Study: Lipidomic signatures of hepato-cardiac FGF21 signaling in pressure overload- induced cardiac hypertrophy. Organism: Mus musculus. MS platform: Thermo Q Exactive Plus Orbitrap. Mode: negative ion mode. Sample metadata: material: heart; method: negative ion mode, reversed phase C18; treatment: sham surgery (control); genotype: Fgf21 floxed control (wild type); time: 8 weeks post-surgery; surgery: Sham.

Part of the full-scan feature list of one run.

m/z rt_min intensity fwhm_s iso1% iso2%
470.349 1.29 2.9e5 5 33 -
295.228 1.29 2.3e5 4 - -
506.325 1.29 1.3e5 6 40 -
359.846 1.29 1.2e5 12 - -
426.360 1.29 6.9e4 4 - -
332.827 1.29 6.9e4 12 - -
619.278 1.29 6.1e4 3 - -
327.255 1.29 6.0e4 3 - -
469.332 1.30 7.8e4 3 - -
214.851 1.32 6.5e4 23 - -
390.269 1.33 1.6e5 4 - -
584.358 1.33 1.6e5 4 32 -
325.275 1.34 9.8e4 5 - -
514.375 1.34 6.6e4 3 - -
524.336 1.37 3.6e5 5 33 -
592.363 1.37 1.7e5 9 37 -
307.265 1.37 1.5e5 4 - -
496.365 1.38 6.6e4 4 - -
330.858 1.39 2.6e5 11 - -
176.858 1.41 8.0e4 13 - -
205.877 1.41 7.6e4 24 - -
335.857 1.42 2.0e5 25 - -
526.352 1.44 3.5e5 5 33 -
494.326 1.44 9.0e4 3 - -
338.858 1.45 2.0e5 24 - -
334.856 1.48 3.8e5 25 - -
330.857 1.48 2.5e5 4 13 -
178.858 1.49 1.8e5 23 - -
218.877 1.49 1.3e5 20 - -
304.866 1.49 1.1e5 25 - -
241.825 1.51 6.6e4 24 - -
248.826 1.52 3.5e5 25 - -
466.294 1.52 1.2e5 4 - -
161.893 1.53 3.2e5 12 - -
332.856 1.53 1.8e5 25 - -
204.878 1.53 8.7e4 21 - -
271.228 1.53 6.1e4 2 - -
245.824 1.54 3.7e5 25 - -
946.531 1.54 9.2e4 21 - -
197.851 1.54 7.4e4 24 - -
176.858 1.54 6.9e4 7 - -
217.878 1.55 2.8e5 23 - -
330.858 1.55 2.6e5 11 - -
218.877 1.57 1.2e5 4 - -
298.867 1.59 6.7e4 23 - -
184.889 1.60 4.2e5 44 - -
245.895 1.60 3.5e5 25 - -
171.884 1.60 1.6e5 24 - -
174.860 1.60 1.3e5 25 - -
341.884 1.60 8.9e4 19 - -
210.848 1.60 7.7e4 4 - -
337.856 1.60 6.0e4 25 - -
180.859 1.62 2.1e5 25 - -
198.903 1.63 3.1e5 24 - -
333.857 1.63 3.1e5 25 - -
297.244 1.63 7.8e4 10 - -
242.823 1.64 3.8e5 25 - -
202.856 1.64 1.5e5 25 - -
594.378 1.64 9.0e4 5 - -
236.842 1.64 6.3e4 20 - -
161.893 1.67 3.5e5 12 - -
176.858 1.67 6.0e4 6 - -
652.384 1.68 8.6e4 8 43 -
762.601 1.69 7.8e4 6 57 -
859.588 1.71 4.1e5 5 55 17
283.264 1.71 4.0e5 6 29 -
682.340 1.71 3.4e5 5 36 -
716.293 1.71 2.9e5 5 - -
717.291 1.71 2.8e5 5 36 -
585.352 1.71 1.9e5 5 34 -
508.331 1.71 1.8e5 4 - -
558.334 1.71 1.8e5 5 - -
472.365 1.71 1.5e5 5 - -
636.350 1.71 1.2e5 5 - -
839.620 1.71 1.1e5 5 55 -
819.217 1.71 6.1e4 5 - -
671.286 1.73 7.0e4 4 - -
594.378 1.76 3.1e5 5 34 -
564.331 1.76 1.4e5 5 42 -
225.124 1.77 4.1e5 37 - -
309.280 1.77 1.2e5 6 - -
327.234 1.80 9.0e4 3 - -
427.159 1.81 9.8e4 4 - -
330.858 1.83 2.8e5 7 14 -
176.858 1.85 6.1e4 8 - -
210.848 1.87 7.1e4 16 - -
218.877 1.91 1.4e5 4 - -
244.904 1.91 1.2e5 8 - -
158.892 1.92 3.7e5 116 - -
161.893 1.92 3.6e5 26 - -
507.150 1.92 3.3e5 3 - -
504.151 1.92 2.8e5 3 - -
155.886 1.92 2.5e5 62 - -
505.149 1.92 2.3e5 3 - -
501.152 1.92 2.1e5 3 - -
667.533 1.92 1.6e5 3 - -
506.151 1.92 1.5e5 4 - -
509.152 1.92 1.2e5 4 - -
503.150 1.92 1.2e5 3 - -
445.190 1.92 1.0e5 3 - -
152.885 1.92 1.0e5 5 - -
473.283 1.92 9.4e4 5 - -
429.196 1.92 7.2e4 3 - -
245.004 1.92 6.1e4 5 - -
349.817 1.94 9.0e4 112 - -
212.997 1.95 7.1e4 15 - -
552.368 1.95 6.8e4 6 - -
403.159 1.98 6.9e4 3 - -
178.858 1.99 1.6e5 21 - -
914.542 2.05 2.3e5 16 53 -
176.858 2.05 6.8e4 13 - -
554.383 2.06 1.0e5 6 29 -
218.877 2.11 1.3e5 17 - -
379.159 2.12 1.1e5 4 - -
176.858 2.12 7.2e4 4 - -
494.326 2.15 7.9e4 5 - -
184.889 2.17 3.8e5 4 - -
466.331 2.17 8.9e4 5 - -
826.489 2.18 1.1e5 16 49 -
176.858 2.19 6.5e4 6 - -
210.848 2.21 7.6e4 10 - -
161.893 2.22 3.6e5 18 - -
330.858 2.23 2.9e5 24 17 -
218.877 2.23 1.2e5 3 - -
886.510 2.25 7.7e4 21 - -
210.848 2.29 8.3e4 17 - -
852.505 2.30 8.2e4 13 - -
215.009 2.31 3.7e5 22 - -
176.858 2.31 8.3e4 8 - -
228.853 2.36 7.8e4 70 - -
244.829 2.37 7.0e4 60 - -
176.858 2.37 6.7e4 5 - -
245.816 2.41 8.6e4 43 - -
810.494 2.46 9.8e4 18 - -
176.858 2.48 6.3e4 4 - -
187.888 2.51 4.2e5 46 - -
622.410 2.54 8.2e4 6 - -
176.858 2.54 6.7e4 7 - -
180.972 2.55 1.3e5 43 - -
906.552 2.56 7.3e4 10 - -
164.894 2.57 3.5e5 65 - -
178.858 2.57 1.6e5 36 - -
218.877 2.57 1.3e5 9 - -
441.204 2.63 3.6e5 5 26 -
218.877 2.66 1.1e5 9 - -
176.858 2.67 6.7e4 6 - -
374.173 2.68 3.4e5 5 15 -
436.132 2.68 1.1e5 5 - -
430.134 2.68 8.7e4 4 - -
358.848 2.68 6.4e4 16 - -
563.071 2.68 6.0e4 4 - -
371.154 2.70 3.6e5 5 - -
433.113 2.70 1.5e5 5 - -
342.856 2.70 1.1e5 7 - -
431.113 2.70 8.5e4 4 - -
427.115 2.70 7.4e4 4 - -
430.114 2.70 7.3e4 4 - -
433.133 2.70 7.2e4 4 - -
587.071 2.70 6.9e4 4 - -
242.823 2.72 4.0e5 95 - -
330.858 2.72 3.0e5 35 - -
373.011 2.76 7.7e4 16 - -
212.997 2.76 6.9e4 25 - -
178.858 2.77 1.7e5 7 - -
164.888 2.77 1.6e5 10 - -
212.849 2.77 1.3e5 177 - -
176.858 2.77 9.3e4 12 - -
314.866 2.77 6.4e4 15 - -
238.932 2.77 6.1e4 16 - -
365.025 2.77 6.0e4 15 - -
293.180 2.77 6.0e4 48 - -
202.856 2.79 3.9e5 6 - -
159.974 2.79 3.8e5 8 - -
723.596 2.79 3.5e5 5 - -
489.217 2.79 3.4e5 5 - -
152.885 2.79 3.2e5 5 - -
274.896 2.79 3.0e5 6 - -
745.611 2.79 2.9e5 6 46 -
326.188 2.79 2.8e5 10 - -
259.901 2.79 2.1e5 6 - -
156.980 2.79 2.0e5 6 - -
197.856 2.79 1.8e5 8 - -
177.907 2.79 1.8e5 6 - -
217.853 2.79 1.6e5 7 - -
197.851 2.79 1.6e5 11 - -
311.164 2.79 1.5e5 129 - -
218.877 2.79 1.4e5 9 - -
236.841 2.79 1.3e5 6 - -
162.887 2.79 1.3e5 8 - -
226.909 2.79 1.2e5 128 - -
341.858 2.79 1.1e5 6 - -
256.906 2.79 1.1e5 6 - -
161.888 2.79 1.1e5 6 - -
210.848 2.79 1.1e5 19 - -
182.918 2.79 1.0e5 14 - -
151.888 2.79 9.0e4 5 - -
166.890 2.79 8.8e4 7 - -
185.863 2.79 8.5e4 5 - -
209.822 2.79 8.1e4 17 - -
170.832 2.79 7.9e4 6 - -
